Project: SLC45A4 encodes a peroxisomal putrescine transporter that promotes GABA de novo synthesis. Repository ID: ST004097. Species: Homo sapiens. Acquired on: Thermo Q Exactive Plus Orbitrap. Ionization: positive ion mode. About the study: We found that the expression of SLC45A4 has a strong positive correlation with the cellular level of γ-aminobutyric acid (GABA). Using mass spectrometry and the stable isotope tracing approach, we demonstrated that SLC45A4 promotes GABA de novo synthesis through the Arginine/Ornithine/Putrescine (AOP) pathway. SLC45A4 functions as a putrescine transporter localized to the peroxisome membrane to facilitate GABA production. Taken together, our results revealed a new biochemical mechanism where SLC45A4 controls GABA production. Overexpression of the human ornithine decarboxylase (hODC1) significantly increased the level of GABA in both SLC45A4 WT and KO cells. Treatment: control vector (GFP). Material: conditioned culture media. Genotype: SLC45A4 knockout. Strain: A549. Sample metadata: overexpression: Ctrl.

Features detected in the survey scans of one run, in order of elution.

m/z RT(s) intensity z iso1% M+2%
415.779 315 4.1e4 - - -
138.055 316 1.2e5 - - -
328.212 316 9.5e4 - - -
207.018 316 7.7e4 - - -
564.359 316 7.6e4 - - -
198.149 316 4.5e4 - - -
91.055 316 4.3e4 - - -
652.412 316 4.1e4 - - -
289.162 316 4.0e4 - - -
174.149 316 4.0e4 - - -
193.002 316 1.4e5 - - -
344.207 316 5.8e4 - - -
716.936 316 4.8e4 - - -
476.307 317 1.3e5 1 25 -
608.386 317 5.5e4 - - -
389.258 317 5.4e4 - - -
200.968 317 4.2e4 - - -
560.328 317 4.1e4 - - -
155.154 317 4.1e4 - - -
148.039 317 4.0e4 - - -
432.280 317 2.0e5 1 20 -
282.119 317 6.2e4 - - -
234.170 317 5.0e4 - - -
452.278 317 5.0e4 - - -
94.066 318 4.3e4 - - -
147.044 318 4.2e4 - - -
672.409 318 1.1e5 - - -
584.858 318 9.6e4 - - -
185.165 318 8.3e4 - - -
345.231 318 6.9e4 - - -
738.448 318 4.4e4 - - -
606.370 318 1.6e5 1 26 -
163.100 318 7.2e4 - - -
716.435 319 5.2e4 - - -
205.033 319 4.6e4 - - -
253.175 319 4.0e4 - - -
606.871 320 9.6e4 - - -
562.343 320 1.8e5 2 47 -
107.967 320 1.5e5 - - -
540.330 320 1.4e5 - - -
584.356 320 1.4e5 - - -
650.396 320 1.4e5 2 62 -
518.317 320 1.2e5 2 49 -
253.044 320 9.7e4 - - -
496.304 320 9.2e4 2 47 -
694.422 320 8.7e4 2 72 -
474.291 320 8.6e4 - - -
301.205 320 7.7e4 - - -
323.197 320 4.8e4 - - -
101.071 321 1.6e5 - - -
628.383 321 1.4e5 2 62 -
672.911 321 6.8e4 2 56 -
305.158 321 5.0e4 - - -
149.084 321 4.4e4 - - -
128.954 322 1.3e5 - - -
146.019 322 4.1e4 - - -
261.131 322 9.7e4 - - -
322.213 322 7.4e4 - - -
540.832 322 6.5e4 - - -
430.265 322 4.9e4 - - -
174.113 323 1.0e5 - - -
309.217 323 6.2e4 - - -
201.997 323 3.8e4 - - -
232.047 323 5.2e4 - - -
80.948 323 4.2e4 - - -
216.028 323 3.7e4 - - -
202.994 324 2.0e5 1 21 31
181.015 324 5.1e4 - - -
183.161 324 4.5e4 - - -
184.057 325 5.7e4 - - -
256.024 325 4.4e4 - - -
200.034 326 1.1e5 - - -
473.301 326 3.8e4 - - -
239.978 326 5.8e4 - - -
177.038 326 6.1e4 - - -
206.027 326 4.9e4 - - -
318.264 326 4.7e4 - - -
76.076 326 3.9e4 - - -
225.072 327 1.1e5 - - -
262.982 327 8.0e4 - - -
185.021 327 6.6e4 - - -
280.954 327 6.3e4 - - -
595.935 327 4.2e4 - - -
117.066 327 3.7e4 - - -
139.988 327 1.9e5 - - -
597.912 327 1.2e5 - - -
206.078 327 8.4e4 - - -
619.882 327 5.5e4 - - -
576.910 327 4.6e4 - - -
214.988 327 2.2e5 - - -
157.974 327 1.4e5 - - -
184.046 327 9.5e4 - - -
159.113 327 4.4e4 - - -
183.062 328 6.3e4 - - -
218.034 328 5.3e4 - - -
158.012 329 7.8e4 - - -
154.005 329 3.8e4 - - -
160.097 329 6.5e4 - - -
402.233 329 5.6e4 - - -
317.208 330 4.1e4 - - -
220.044 330 4.0e4 - - -
166.055 331 4.7e4 - - -
250.995 331 4.9e4 - - -
119.086 331 4.7e4 - - -
429.275 331 3.8e4 - - -
227.991 331 5.9e4 - - -
210.019 331 4.7e4 - - -
240.180 332 5.4e4 - - -
275.110 333 8.1e4 - - -
203.934 333 5.9e4 - - -
204.123 333 1.4e5 - - -
201.073 333 1.2e5 - - -
148.004 334 4.5e4 - - -
169.986 335 7.1e4 - - -
186.995 335 4.2e4 - - -
104.071 335 1.3e5 - - -
139.018 336 4.3e4 - - -
93.022 336 3.9e4 - - -
162.907 336 1.9e5 - - -
226.165 336 4.9e4 - - -
111.017 336 4.7e4 - - -
144.040 337 1.2e5 - - -
460.275 337 3.8e4 - - -
393.298 337 3.7e4 - - -
245.099 337 9.0e4 - - -
233.099 337 4.1e4 - - -
420.279 338 8.7e4 - - -
406.280 338 3.7e4 - - -
182.032 339 2.0e5 - - -
127.123 339 7.1e4 - - -
201.026 339 4.9e4 - - -
166.098 339 3.8e4 - - -
238.165 339 4.7e4 - - -
130.061 339 4.6e4 - - -
177.112 339 4.6e4 - - -
297.217 339 3.9e4 - - -
167.118 339 3.8e4 - - -
174.014 339 9.7e4 - - -
253.128 339 5.8e4 - - -
163.109 339 5.7e4 - - -
402.117 339 3.9e4 - - -
119.085 340 3.8e4 - - -
269.044 340 5.8e4 - - -
268.176 341 4.0e4 - - -
119.085 341 4.7e4 - - -
197.968 341 1.4e5 - - -
178.881 341 1.1e5 - - -
198.952 341 6.1e4 - - -
269.979 341 5.0e4 - - -
123.941 341 5.0e4 - - -
145.097 341 3.7e4 - - -
284.990 341 3.7e4 - - -
121.088 342 1.5e5 - - -
335.106 342 1.4e5 - - -
189.988 342 9.0e4 - - -
149.956 342 1.0e5 - - -
118.075 343 5.8e4 - - -
117.068 343 4.9e4 - - -
119.085 343 4.6e4 - - -
267.107 343 1.5e5 - - -
144.048 343 1.4e5 - - -
227.944 343 5.1e4 - - -
150.179 343 6.5e4 - - -
205.962 344 1.3e5 - - -
116.111 344 4.2e4 - - -
144.928 344 1.5e5 - - -
147.169 344 1.3e5 - - -
409.184 344 7.6e4 - - -
177.143 344 7.1e4 - - -
176.008 344 7.0e4 - - -
278.955 344 6.4e4 - - -
243.918 344 5.6e4 - - -
285.953 344 4.9e4 - - -
379.137 344 4.5e4 - - -
209.173 344 4.0e4 - - -
237.979 345 1.9e5 - - -
365.157 345 1.2e5 - - -
138.919 345 9.3e4 - - -
202.969 345 7.4e4 - - -
258.074 345 6.4e4 - - -
301.116 345 4.3e4 - - -
81.988 345 3.8e4 - - -
300.964 345 3.8e4 - - -
615.940 345 3.7e4 - - -
321.131 345 2.1e5 - - -
635.856 345 1.7e5 - - -
121.102 345 1.7e5 - - -
191.982 345 1.2e5 - - -
249.073 345 9.2e4 - - -
236.915 345 8.9e4 - - -
214.925 345 8.0e4 - - -
296.928 345 5.9e4 - - -
216.837 345 5.4e4 - - -
319.115 345 4.2e4 - - -
204.220 345 3.7e4 - - -
261.074 345 1.8e5 - - -
315.084 345 1.8e5 - - -
277.084 345 1.0e5 - - -
240.882 345 9.1e4 - - -
255.063 345 7.5e4 - - -
257.090 345 6.6e4 - - -
409.271 345 5.6e4 - - -
187.037 345 4.7e4 - - -
453.210 345 4.6e4 - - -
347.183 345 4.1e4 - - -
158.040 345 4.0e4 - - -
167.928 345 3.9e4 - - -
393.152 345 3.8e4 - - -
96.928 346 2.2e5 - - -
122.925 346 1.3e5 - - -
216.868 346 5.9e4 - - -
191.051 346 5.7e4 - - -
266.109 346 3.8e4 - - -
194.855 346 2.1e5 - - -
217.047 346 2.0e5 - - -
294.929 346 1.5e5 - - -
291.084 346 1.2e5 - - -
202.926 346 1.1e5 - - -
232.811 346 8.6e4 - - -
203.886 346 4.8e4 - - -
636.859 346 4.6e4 - - -
353.079 346 1.6e5 - - -
196.952 346 1.5e5 - - -
247.058 346 1.2e5 - - -
289.141 346 9.9e4 - - -
305.100 346 9.2e4 - - -
593.846 346 7.0e4 - - -
235.077 346 6.6e4 - - -
103.132 346 5.5e4 - - -
293.100 346 5.2e4 - - -
224.908 346 4.8e4 - - -
349.126 346 4.8e4 - - -
213.942 347 2.0e5 - - -
139.915 347 1.4e5 - - -
112.896 347 1.3e5 - - -
312.902 347 8.5e4 - - -
220.941 347 5.4e4 - - -
122.965 347 5.2e4 - - -
190.056 347 5.0e4 - - -
278.955 347 4.8e4 - - -
205.047 347 4.5e4 - - -
275.089 347 4.1e4 - - -
196.853 347 3.8e4 - - -
162.900 347 1.0e5 - - -
114.893 348 4.2e4 - - -
316.995 349 4.3e4 - - -
263.146 349 4.8e4 - - -
181.015 349 4.0e4 - - -
198.018 349 3.9e4 - - -
177.135 350 1.9e5 - - -
193.012 350 9.1e4 - - -
219.027 350 2.0e5 - - -
244.034 350 4.4e4 - - -
273.073 351 2.1e5 - - -
121.040 351 5.4e4 - - -
236.018 351 4.7e4 - - -
219.039 351 4.3e4 - - -
221.007 351 9.1e4 - - -
126.991 351 8.5e4 - - -
193.996 351 5.8e4 - - -
119.086 351 4.8e4 - - -
141.066 351 4.7e4 - - -
592.390 351 3.9e4 - - -
237.144 351 3.8e4 - - -
196.023 351 1.2e5 - - -
75.100 351 7.1e4 - - -
242.029 351 6.4e4 - - -
268.176 351 4.2e4 - - -
140.057 351 3.9e4 - - -
399.995 351 3.8e4 - - -
333.152 352 4.8e4 - - -
227.187 352 4.2e4 - - -
252.171 352 1.1e5 - - -
203.032 352 8.6e4 - - -
348.157 352 7.4e4 - - -
375.098 352 6.1e4 - - -
205.068 352 4.8e4 - - -
215.223 352 4.5e4 - - -
591.072 352 4.4e4 - - -
575.099 352 1.0e5 - - -
205.143 352 4.4e4 - - -
153.102 352 4.3e4 - - -
138.066 352 3.9e4 - - -
183.113 352 3.9e4 - - -
160.181 353 7.1e4 - - -
230.140 353 4.6e4 - - -
553.117 353 1.2e5 - - -
269.018 353 9.4e4 - - -
474.291 353 6.5e4 - - -
178.107 353 6.0e4 - - -
160.097 353 4.4e4 - - -
204.052 353 4.3e4 - - -
260.044 353 4.2e4 - - -
326.254 353 5.9e4 - - -
228.196 353 4.4e4 - - -
210.097 353 4.2e4 - - -
559.124 354 8.3e4 - - -
754.258 354 4.9e4 - - -
129.139 354 2.1e5 - - -
242.105 354 1.5e5 - - -
591.937 354 1.5e5 - - -
614.939 354 1.5e5 - - -
281.056 354 1.5e5 - - -
275.047 354 1.3e5 - - -
715.304 354 1.3e5 - - -
595.933 354 1.1e5 - - -
535.883 354 1.1e5 - - -
420.279 354 1.0e5 - - -
237.091 354 8.8e4 - - -
574.912 354 7.2e4 - - -
775.240 354 7.1e4 - - -
576.910 354 6.9e4 - - -
550.913 354 6.7e4 - - -
619.882 354 5.9e4 - - -
146.118 354 5.8e4 - - -
270.148 354 5.7e4 - - -
340.165 354 5.0e4 - - -
351.213 354 4.8e4 - - -
181.015 354 4.6e4 - - -
282.191 354 4.2e4 - - -
222.170 354 4.1e4 - - -
438.379 354 3.8e4 - - -
537.143 354 2.2e5 - - -
588.959 354 2.2e5 1 15 -
258.065 354 9.8e4 - - -
100.087 354 9.8e4 - - -
284.163 354 8.3e4 - - -
573.911 354 8.0e4 - - -
240.028 354 7.1e4 - - -
100.051 354 6.3e4 - - -
257.179 354 5.6e4 - - -
188.128 354 5.2e4 - - -
512.895 354 4.2e4 - - -
401.207 354 1.2e5 - - -
206.129 354 6.3e4 - - -
302.101 354 5.9e4 - - -
182.139 354 5.3e4 - - -
460.311 354 5.0e4 - - -
161.165 354 4.9e4 - - -
177.112 354 4.7e4 - - -
256.133 354 4.1e4 - - -
753.255 355 1.4e5 - - -
535.120 355 1.1e5 - - -
303.118 355 9.5e4 - - -
490.270 355 9.2e4 - - -
392.171 355 8.8e4 - - -
253.128 355 7.5e4 - - -
579.908 355 7.3e4 - - -
143.118 355 6.1e4 - - -
235.118 355 5.6e4 - - -
327.133 355 5.5e4 - - -
354.264 355 5.4e4 - - -
153.102 355 5.0e4 - - -
296.171 355 4.8e4 - - -
530.116 355 4.8e4 - - -
367.176 355 4.6e4 - - -
207.159 355 4.5e4 - - -
139.050 355 1.6e5 - - -
230.079 355 1.1e5 - - -
295.025 355 9.6e4 - - -
350.149 355 7.6e4 - - -
759.266 355 7.2e4 - - -
548.364 355 7.0e4 - - -
149.081 355 6.8e4 - - -
158.118 355 6.6e4 - - -
518.317 355 5.5e4 - - -
145.097 355 5.2e4 - - -
395.182 355 4.6e4 - - -
392.288 355 4.2e4 - - -
117.066 355 4.1e4 - - -
117.091 355 3.8e4 - - -
100.076 355 1.7e5 - - -
521.169 355 1.4e5 - - -
224.128 355 1.2e5 - - -
202.001 355 8.1e4 - - -
256.014 355 6.9e4 - - -
264.087 355 6.6e4 - - -
325.197 355 6.2e4 - - -
160.097 355 5.9e4 - - -
562.343 355 5.6e4 - - -
416.285 355 5.4e4 - - -
223.154 355 5.4e4 - - -
281.064 355 4.4e4 - - -
166.098 355 4.2e4 - - -
192.123 355 4.2e4 - - -
348.111 356 6.2e4 - - -
124.024 356 5.5e4 - - -
237.133 356 3.8e4 - - -
533.125 356 1.9e5 - - -
382.139 356 7.9e4 - - -
336.052 356 7.9e4 - - -
335.181 356 6.8e4 - - -
416.249 356 6.7e4 - - -
504.338 356 6.2e4 - - -
396.166 356 6.0e4 - - -
181.139 356 5.8e4 - - -
222.113 356 5.4e4 - - -
134.118 356 5.0e4 - - -
205.068 356 4.8e4 - - -
226.144 356 4.8e4 - - -
